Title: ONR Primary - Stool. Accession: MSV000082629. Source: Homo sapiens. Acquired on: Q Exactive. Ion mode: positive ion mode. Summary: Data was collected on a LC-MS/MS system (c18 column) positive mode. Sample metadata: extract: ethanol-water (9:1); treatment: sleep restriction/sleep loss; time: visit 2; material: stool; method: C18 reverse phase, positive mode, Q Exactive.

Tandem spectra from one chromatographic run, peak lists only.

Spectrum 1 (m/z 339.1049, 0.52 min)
84.0809 14
111.0552 4
130.0858 7
277.3333 4
339.1053 100

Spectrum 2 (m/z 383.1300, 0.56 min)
50.1588 5
58.8006 6
70.0654 8
82.2608 7
87.7770 9
97.4875 8
158.7697 8
163.5856 7
206.2839 8
241.4404 9
383.1314 100

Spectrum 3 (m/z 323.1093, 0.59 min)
56.9814 4
70.0655 6
323.1107 100

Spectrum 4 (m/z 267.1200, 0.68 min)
85.0648 3
136.0612 2
137.1072 4
176.1070 2
203.1828 2
220.1084 3
267.1201 100

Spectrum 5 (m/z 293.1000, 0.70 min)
57.9770 6
68.9805 7
70.0653 10
85.0647 7
123.0439 11
139.0387 8
154.8283 7
293.0996 100

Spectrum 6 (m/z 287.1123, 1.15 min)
70.0653 5
71.0156 4
104.1073 4
115.8555 5
262.9884 5
272.0269 5
287.1135 100

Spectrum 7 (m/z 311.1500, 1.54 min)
69.8966 2
70.0655 5
72.9457 2
112.0866 5
112.8702 2
169.0322 2
197.0487 2
293.1340 3
311.1461 100

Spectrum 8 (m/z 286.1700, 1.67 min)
56.0667 4
104.1071 25
193.1341 11
267.1556 39
286.1700 100

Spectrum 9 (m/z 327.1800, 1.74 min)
70.0654 8
89.0597 26
133.0861 8
309.1676 11
327.1782 100

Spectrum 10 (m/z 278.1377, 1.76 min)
88.9994 4
112.0758 4
135.0439 4
137.0599 4
161.0604 4
204.0433 6
273.8265 4
278.1380 100

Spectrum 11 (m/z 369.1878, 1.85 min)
164.8769 3
172.1440 3
284.8908 4
337.0903 5
369.1895 100

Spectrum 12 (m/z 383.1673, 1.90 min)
58.9161 2
282.9193 3
383.1669 100

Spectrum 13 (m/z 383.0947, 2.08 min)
177.8654 5
185.9613 5
383.0940 100

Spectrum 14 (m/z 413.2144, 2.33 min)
50.0137 70
51.0594 63
70.0653 100
75.9111 66
82.1066 75
95.0856 77
277.2059 86

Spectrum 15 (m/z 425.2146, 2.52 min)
70.0656 2
201.0909 4
210.0491 2
407.2075 16
425.2177 100

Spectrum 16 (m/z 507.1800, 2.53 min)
205.0472 100
281.1011 10
308.6907 7
507.1728 90

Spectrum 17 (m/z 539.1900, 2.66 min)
175.0366 58
539.1877 100

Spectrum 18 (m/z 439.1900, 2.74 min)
50.9628 4
66.8946 4
70.0655 9
112.0869 5
125.0594 5
181.0499 5
215.9509 5
305.7295 6
327.3889 6
401.8448 5
421.1825 11
439.1861 100

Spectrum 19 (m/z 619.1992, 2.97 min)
70.0651 6
143.9155 6
230.0549 7
457.1473 51
619.2004 100

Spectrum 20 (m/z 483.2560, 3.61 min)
81.0701 6
95.0853 7
99.0440 5
109.0645 15
109.1014 6
121.1011 7
123.0427 8
125.0962 9
135.0805 5
167.0693 16
195.0997 6
211.0947 5
223.0945 10
251.1270 8
281.1367 5
383.2052 8
465.2486 5
483.2504 100

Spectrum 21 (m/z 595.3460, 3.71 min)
51.0684 5
62.0087 6
125.0597 6
167.0701 8
181.0497 15
209.7770 7
339.1270 6
381.2246 10
595.3473 100

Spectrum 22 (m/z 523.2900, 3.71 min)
95.0491 11
97.0651 9
107.0490 7
107.0855 10
109.0650 8
123.0427 10
125.0961 14
137.0600 11
145.1009 8
149.0971 10
155.1068 9
163.1119 8
165.0924 8
179.0700 7
181.0502 8
283.0544 7
428.2465 7
523.2864 100

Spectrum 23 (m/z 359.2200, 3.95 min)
69.0703 49
81.0700 62
93.0699 46
95.0855 57
97.0649 47
99.0442 66
107.0857 90
109.0647 47
109.1013 47
111.0805 46
119.0858 60
123.0804 55
125.0592 54
125.0961 66
135.0800 56
145.1011 49
161.0962 51
359.2216 100

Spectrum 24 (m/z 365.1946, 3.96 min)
81.0700 10
93.0699 11
95.0856 8
99.0440 15
107.0857 12
109.0648 11
111.0804 7
119.0854 11
123.0803 13
125.0958 12
135.0803 14
137.0961 9
145.1009 8
149.0964 8
165.0905 10
291.1946 12
347.1850 15
365.1935 100

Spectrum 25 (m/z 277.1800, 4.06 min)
81.0701 24
86.0965 33
93.0699 40
95.0856 31
107.0855 35
109.0648 28
109.1012 28
119.0855 24
121.1012 30
125.0597 37
135.0803 24
135.1167 26
145.1012 25
149.0960 36
163.1120 26
191.1064 47
259.1691 34
277.1796 100

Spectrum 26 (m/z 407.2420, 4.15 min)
71.0492 19
93.0699 22
95.0491 14
95.0854 22
99.0440 23
107.0855 23
109.0648 27
111.0804 17
123.0806 22
125.0959 24
127.1116 14
133.1011 17
135.0802 22
145.1014 15
149.0966 18
153.0909 20
165.0907 19
407.2419 100

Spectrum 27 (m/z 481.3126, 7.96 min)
55.0548 5
57.0704 6
67.0545 6
74.0547 5
81.0700 7
83.0496 5
83.0855 11
83.9989 5
85.1015 5
93.0700 5
95.0855 11
97.1012 8
109.1008 9
125.0967 6
183.1039 5
281.1714 12
435.8365 5
481.3104 100

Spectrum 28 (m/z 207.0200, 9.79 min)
115.9641 100
116.9718 4
133.9747 35
184.0025 14
